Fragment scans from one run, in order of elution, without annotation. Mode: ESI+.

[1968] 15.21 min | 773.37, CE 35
373.31; 100 | 374.24; 17 | 755.58; 15 | 474.20; 11 | 747.63; 10 | 548.80; 7 | 226.26; 6 | 401.50; 6

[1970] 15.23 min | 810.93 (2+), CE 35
736.66; 100 | 680.09; 67 | 737.69; 25 | 722.62; 23 | 1164.65; 20 | 666.14; 19 | 788.10; 17 | 681.00; 14 | 1165.66; 11 | 1221.53; 11 |
1065.49; 10 | 793.09; 8 | 727.70; 6 | 1066.60; 6

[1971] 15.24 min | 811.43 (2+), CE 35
736.64; 100 | 680.56; 35 | 679.86; 34 | 737.63; 26 | 788.19; 19 | 1164.58; 18 | 722.69; 17 | 666.06; 16 | 1165.60; 14 | 1221.62; 10 |
1065.52; 9 | 1222.71; 6 | 793.63; 6 | 727.65; 6

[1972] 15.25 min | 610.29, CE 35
397.27; 100 | 448.24; 89 | 449.27; 24 | 398.32; 24 | 577.40; 20 | 195.17; 16 | 365.21; 14 | 436.18; 14 | 368.31; 10 | 578.35; 7 |
236.27; 6 | 450.33; 5 | 366.35; 5

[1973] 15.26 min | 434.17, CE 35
128.10; 100 | 129.16; 7

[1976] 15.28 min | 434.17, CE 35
128.08; 100 | 129.16; 7

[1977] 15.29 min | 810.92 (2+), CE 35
736.66; 100 | 679.88; 39 | 680.64; 22 | 1164.56; 17 | 737.62; 16 | 722.63; 14 | 666.10; 14 | 788.09; 13 | 1165.57; 10 | 1221.61; 9 |
793.21; 8 | 1065.50; 8 | 727.65; 6 | 1166.65; 6

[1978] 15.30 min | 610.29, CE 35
397.23; 100 | 448.31; 94 | 398.27; 25 | 449.27; 25 | 577.33; 23 | 195.13; 16 | 365.21; 13 | 436.22; 12 | 578.34; 9 | 368.27; 8 |
236.14; 8 | 366.24; 5 | 592.31; 5 | 395.30; 4

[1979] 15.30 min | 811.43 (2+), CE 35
736.68; 100 | 679.86; 38 | 680.54; 36 | 737.60; 24 | 722.73; 20 | 788.09; 19 | 1164.68; 18 | 666.07; 18 | 1165.61; 14 | 1065.54; 9 |
1221.75; 8 | 1222.73; 7 | 793.73; 7 | 681.54; 6

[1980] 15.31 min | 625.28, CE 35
607.35; 100 | 413.26; 55 | 608.40; 31 | 395.38; 22 | 593.30; 17 | 414.46; 12 | 411.23; 10 | 381.26; 9 | 396.28; 4

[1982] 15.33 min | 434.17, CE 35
128.11; 100 | 129.08; 5

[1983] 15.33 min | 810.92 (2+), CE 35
736.61; 100 | 680.12; 65 | 737.60; 22 | 1164.64; 21 | 722.56; 21 | 681.07; 13 | 1165.66; 12 | 665.86; 12 | 1221.60; 11 | 666.55; 11 |
793.27; 8 | 1065.58; 8 | 787.86; 8 | 788.46; 6

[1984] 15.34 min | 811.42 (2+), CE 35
736.64; 100 | 679.98; 39 | 680.63; 27 | 1164.65; 21 | 737.59; 19 | 666.09; 18 | 722.74; 17 | 788.20; 16 | 1165.70; 9 | 1065.45; 7 |
1221.62; 6 | 793.01; 6 | 666.91; 6 | 1222.56; 6

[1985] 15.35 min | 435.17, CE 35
128.07; 100 | 129.15; 7

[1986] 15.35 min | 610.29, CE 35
397.19; 100 | 448.31; 93 | 577.34; 25 | 398.27; 24 | 449.28; 19 | 436.24; 15 | 195.10; 14 | 365.33; 9 | 578.41; 9 | 236.18; 8 |
368.24; 8 | 366.38; 5 | 399.40; 4

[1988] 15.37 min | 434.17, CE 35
128.12; 100 | 129.21; 6

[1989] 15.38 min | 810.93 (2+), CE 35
736.61; 100 | 680.63; 40 | 679.85; 40 | 737.68; 23 | 1164.63; 21 | 722.69; 17 | 788.15; 16 | 1165.64; 12 | 665.87; 10 | 666.64; 10 |
1065.61; 9 | 1221.66; 7 | 793.79; 6 | 1066.61; 6

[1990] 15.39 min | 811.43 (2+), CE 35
736.65; 100 | 680.10; 50 | 737.59; 24 | 788.21; 16 | 1164.62; 15 | 681.03; 15 | 722.67; 12 | 1065.54; 9 | 1165.67; 9 | 793.65; 8 |
666.69; 8 | 665.88; 7 | 1221.67; 7 | 1222.67; 5

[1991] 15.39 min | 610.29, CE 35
397.31; 100 | 448.30; 92 | 398.34; 26 | 449.30; 22 | 577.33; 21 | 436.27; 14 | 365.22; 14 | 195.12; 14 | 368.14; 11 | 578.38; 10 |
236.15; 10 | 396.27; 6 | 366.22; 5

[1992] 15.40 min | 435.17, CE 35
128.12; 100 | 129.20; 10

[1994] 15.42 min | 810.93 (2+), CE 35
736.66; 100 | 680.12; 60 | 737.58; 21 | 666.08; 19 | 788.14; 19 | 1164.59; 17 | 722.61; 16 | 1165.57; 13 | 1065.58; 11 | 681.10; 10 |
1221.71; 10 | 1222.66; 6 | 793.31; 6 | 1166.69; 6

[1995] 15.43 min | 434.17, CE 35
128.20; 100 | 129.22; 7 | 416.70; 5

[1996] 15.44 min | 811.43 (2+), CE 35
736.69; 100 | 680.13; 69 | 788.27; 23 | 666.18; 23 | 737.62; 21 | 1164.65; 20 | 1165.64; 15 | 722.55; 14 | 681.15; 13 | 1065.55; 11 |
793.63; 10 | 1221.68; 8 | 1222.64; 7 | 994.55; 6

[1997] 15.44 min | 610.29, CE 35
397.25; 100 | 448.29; 99 | 449.24; 26 | 398.33; 24 | 577.35; 20 | 195.13; 16 | 365.21; 13 | 368.25; 13 | 436.27; 13 | 578.35; 10 |
236.29; 9 | 450.29; 6 | 399.42; 5 | 366.31; 4

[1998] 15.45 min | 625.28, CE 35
607.32; 100 | 413.31; 46 | 608.40; 35 | 395.36; 14 | 593.43; 12 | 414.33; 10 | 594.28; 6 | 381.24; 6 | 411.45; 5 | 195.05; 5 |
502.86; 4

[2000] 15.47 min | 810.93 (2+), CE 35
736.70; 100 | 680.13; 62 | 1164.58; 21 | 666.20; 17 | 788.24; 16 | 722.65; 15 | 737.43; 15 | 1165.61; 13 | 681.10; 12 | 1221.70; 9 |
1065.49; 8 | 727.74; 5 | 793.72; 5 | 738.13; 5

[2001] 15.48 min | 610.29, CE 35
397.25; 100 | 448.25; 86 | 577.31; 26 | 398.31; 24 | 449.30; 21 | 195.16; 18 | 436.27; 14 | 365.26; 13 | 368.24; 10 | 236.22; 8 |
578.29; 7 | 399.37; 5 | 366.25; 5 | 592.36; 4

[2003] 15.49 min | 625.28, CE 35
607.40; 100 | 413.25; 56 | 608.38; 34 | 395.30; 24 | 414.35; 18 | 593.41; 14 | 381.12; 10 | 396.49; 9 | 411.25; 8 | 195.06; 5

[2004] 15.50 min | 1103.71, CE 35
665.36; 100 | 1043.49; 49 | 666.37; 38 | 1044.48; 29 | 1083.66; 27 | 647.32; 27 | 607.44; 14 | 1084.70; 13 | 486.39; 13 | 891.90; 13 |
892.56; 13 | 485.35; 11 | 667.43; 11 | 1045.46; 9

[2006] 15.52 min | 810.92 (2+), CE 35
736.39; 100 | 737.08; 97 | 680.07; 94 | 1164.61; 33 | 722.66; 25 | 1165.54; 22 | 665.93; 19 | 681.05; 16 | 666.60; 16 | 788.58; 14 |
1221.64; 14 | 1065.55; 13 | 787.89; 13 | 793.33; 10

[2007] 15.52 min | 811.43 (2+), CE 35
736.67; 100 | 679.91; 36 | 680.67; 27 | 737.58; 20 | 1164.67; 16 | 788.19; 15 | 722.36; 11 | 1165.64; 10 | 666.59; 9 | 793.37; 9 |
1065.58; 9 | 665.88; 9 | 723.15; 8 | 994.52; 7

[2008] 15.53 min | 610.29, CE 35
397.26; 100 | 448.25; 92 | 398.28; 23 | 577.35; 22 | 449.25; 21 | 436.24; 14 | 195.20; 13 | 365.22; 12 | 368.30; 9 | 236.35; 7 |
578.39; 7 | 366.37; 5 | 395.47; 4 | 399.39; 4

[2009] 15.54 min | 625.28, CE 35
607.32; 100 | 413.27; 48 | 608.37; 32 | 395.31; 18 | 593.42; 13 | 414.37; 10 | 381.11; 7 | 594.37; 6 | 411.44; 5

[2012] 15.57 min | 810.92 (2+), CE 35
736.62; 100 | 679.81; 42 | 680.56; 41 | 1164.65; 24 | 666.11; 22 | 737.50; 22 | 788.11; 21 | 722.58; 16 | 1165.59; 12 | 1065.55; 10 |
727.58; 9 | 1221.66; 9 | 793.36; 7 | 1222.65; 7

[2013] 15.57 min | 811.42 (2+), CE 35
736.64; 100 | 680.10; 65 | 737.60; 20 | 666.10; 20 | 1164.63; 18 | 788.23; 17 | 723.10; 12 | 793.65; 11 | 1165.69; 11 | 722.42; 10 |
680.89; 9 | 1065.63; 8 | 1221.65; 7 | 1066.62; 6

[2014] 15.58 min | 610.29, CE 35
397.21; 100 | 448.30; 86 | 577.34; 26 | 449.35; 24 | 398.25; 22 | 195.21; 15 | 436.30; 12 | 368.18; 11 | 365.29; 11 | 578.33; 7 |
236.17; 7 | 366.26; 4

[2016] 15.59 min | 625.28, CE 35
607.34; 100 | 413.26; 45 | 608.30; 38 | 593.34; 14 | 395.20; 14 | 414.26; 10 | 411.22; 7 | 195.17; 5 | 509.17; 5

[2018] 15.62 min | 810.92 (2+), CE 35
680.08; 100 | 736.34; 91 | 737.05; 81 | 1164.57; 31 | 681.03; 23 | 666.09; 23 | 788.07; 20 | 722.58; 16 | 1065.54; 13 | 1222.60; 12 |
793.28; 12 | 1165.61; 12 | 723.45; 11 | 1221.60; 11

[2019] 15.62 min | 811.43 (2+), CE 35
736.67; 100 | 680.57; 41 | 679.88; 34 | 737.52; 21 | 1164.62; 19 | 788.16; 18 | 666.10; 13 | 723.10; 12 | 1065.52; 9 | 1165.65; 8 |
1221.73; 7 | 793.31; 5 | 727.67; 5 | 994.52; 5

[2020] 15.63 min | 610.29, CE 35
448.29; 100 | 397.30; 95 | 449.30; 27 | 398.30; 24 | 577.31; 22 | 195.19; 15 | 396.56; 15 | 436.23; 14 | 368.16; 13 | 365.22; 13 |
578.41; 9 | 236.16; 7 | 366.30; 5

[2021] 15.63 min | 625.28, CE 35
607.32; 100 | 413.35; 46 | 608.41; 44 | 593.28; 18 | 395.36; 14 | 381.37; 9 | 509.36; 9 | 414.39; 8 | 594.44; 8 | 411.32; 4

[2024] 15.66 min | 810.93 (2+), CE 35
680.12; 100 | 737.10; 98 | 736.37; 98 | 788.10; 38 | 666.21; 27 | 1164.58; 27 | 1065.61; 24 | 722.69; 21 | 1165.61; 20 | 1221.68; 17 |
681.04; 15 | 994.60; 8 | 789.13; 8 | 308.28; 7

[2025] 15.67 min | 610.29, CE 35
397.29; 100 | 448.27; 95 | 398.25; 27 | 577.34; 24 | 449.27; 22 | 195.08; 18 | 436.20; 13 | 365.29; 13 | 578.31; 10 | 368.26; 9 |
396.57; 9 | 236.30; 8 | 366.42; 7

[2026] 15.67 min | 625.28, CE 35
607.36; 100 | 413.32; 49 | 608.45; 31 | 414.31; 14 | 395.36; 12 | 593.38; 11 | 381.25; 10 | 411.33; 7 | 594.37; 6 | 195.17; 6 |
509.01; 5

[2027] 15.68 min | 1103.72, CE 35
665.32; 100 | 1043.49; 38 | 666.35; 34 | 647.33; 26 | 1044.53; 21 | 485.38; 20 | 892.56; 18 | 1083.59; 17 | 1084.63; 14 | 607.34; 13 |
486.38; 9 | 667.25; 8 | 648.39; 7 | 1085.65; 7

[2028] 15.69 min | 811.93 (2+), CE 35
680.11; 100 | 736.36; 96 | 737.01; 87 | 1164.59; 33 | 788.16; 30 | 722.64; 29 | 681.09; 26 | 737.76; 23 | 666.14; 18 | 1065.56; 17 |
1165.68; 17 | 727.78; 15 | 1221.69; 13 | 793.27; 13

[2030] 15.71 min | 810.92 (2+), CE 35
736.65; 100 | 679.86; 34 | 680.57; 32 | 737.62; 22 | 1164.64; 19 | 666.07; 17 | 788.18; 14 | 1165.68; 11 | 722.42; 11 | 1065.55; 10 |
723.24; 8 | 1221.66; 7 | 793.26; 6 | 1166.78; 6

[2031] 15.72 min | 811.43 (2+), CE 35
736.64; 100 | 680.10; 61 | 737.66; 21 | 788.14; 19 | 1164.63; 16 | 722.67; 14 | 666.16; 14 | 680.95; 12 | 1165.64; 12 | 1065.55; 8 |
728.20; 7 | 1221.60; 7 | 793.84; 6 | 1222.67; 5

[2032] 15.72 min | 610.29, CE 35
397.30; 100 | 448.29; 98 | 398.31; 25 | 449.27; 23 | 577.40; 23 | 195.09; 14 | 436.26; 12 | 365.25; 11 | 368.16; 10 | 578.37; 9 |
236.28; 7 | 450.28; 4

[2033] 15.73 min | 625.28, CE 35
607.36; 100 | 413.29; 49 | 608.44; 34 | 593.42; 19 | 395.35; 14 | 411.34; 10 | 414.32; 7 | 381.26; 7 | 594.41; 5 | 396.38; 4

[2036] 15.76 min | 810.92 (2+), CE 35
736.68; 100 | 679.89; 35 | 680.57; 31 | 737.61; 21 | 788.19; 19 | 1164.61; 18 | 666.15; 17 | 722.72; 16 | 1165.58; 14 | 1221.58; 10 |
1065.58; 9 | 1222.61; 8 | 793.36; 7 | 723.56; 6

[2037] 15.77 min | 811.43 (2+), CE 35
736.66; 100 | 680.56; 33 | 679.92; 32 | 737.60; 20 | 1164.61; 18 | 666.17; 16 | 722.75; 15 | 1165.64; 10 | 1221.68; 8 | 788.64; 8 |
787.85; 7 | 1065.49; 6 | 793.61; 6 | 681.48; 6

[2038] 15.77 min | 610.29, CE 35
448.28; 100 | 397.37; 95 | 398.32; 24 | 577.33; 23 | 449.35; 21 | 195.19; 17 | 436.24; 14 | 396.57; 11 | 365.23; 10 | 578.38; 9 |
368.35; 9 | 236.41; 8 | 395.25; 5 | 450.28; 5

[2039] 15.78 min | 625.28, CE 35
607.33; 100 | 413.23; 48 | 608.40; 38 | 395.24; 16 | 593.36; 12 | 414.33; 10 | 411.30; 9 | 381.19; 7 | 594.14; 7 | 195.12; 4

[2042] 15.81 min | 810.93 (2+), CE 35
736.62; 100 | 680.13; 58 | 737.54; 20 | 1164.67; 19 | 788.23; 19 | 665.85; 10 | 722.55; 10 | 666.52; 10 | 1165.68; 9 | 1065.60; 9 |
681.09; 9 | 1221.59; 9 | 723.27; 7 | 1222.66; 7

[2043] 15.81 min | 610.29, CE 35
397.20; 100 | 448.31; 89 | 577.37; 25 | 398.26; 23 | 449.38; 22 | 195.13; 17 | 436.21; 15 | 365.30; 12 | 368.21; 11 | 578.37; 9 |
236.13; 9 | 366.29; 6 | 399.36; 5

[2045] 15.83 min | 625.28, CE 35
607.37; 100 | 413.24; 43 | 608.42; 38 | 593.42; 18 | 395.29; 15 | 414.31; 12 | 381.27; 9 | 411.35; 7 | 195.22; 5 | 396.36; 4

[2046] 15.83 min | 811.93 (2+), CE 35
737.16; 100 | 736.38; 94 | 680.15; 85 | 1164.54; 22 | 1165.56; 21 | 722.59; 18 | 788.56; 17 | 1221.68; 15 | 666.68; 14 | 1065.52; 13 |
787.91; 13 | 681.21; 11 | 665.79; 11 | 727.70; 9

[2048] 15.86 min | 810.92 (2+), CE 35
736.61; 100 | 680.11; 57 | 722.58; 21 | 1164.63; 21 | 666.17; 21 | 737.60; 19 | 681.09; 12 | 1165.63; 12 | 787.90; 10 | 1065.57; 10 |
1221.64; 10 | 1222.61; 7 | 793.71; 7 | 667.11; 7

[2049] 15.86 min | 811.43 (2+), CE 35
736.65; 100 | 680.12; 65 | 737.61; 26 | 1164.60; 23 | 788.18; 20 | 666.13; 16 | 1165.66; 12 | 1221.66; 11 | 722.44; 10 | 681.26; 10 |
723.24; 10 | 793.39; 10 | 1065.54; 9 | 1222.65; 8

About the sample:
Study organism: Glycine max
Mass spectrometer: LTQ-FT (Thermo Fisher Scientific)
Sample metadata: tissue: green seed; organism: Glycine max; cultivar: Koitozairai
Study: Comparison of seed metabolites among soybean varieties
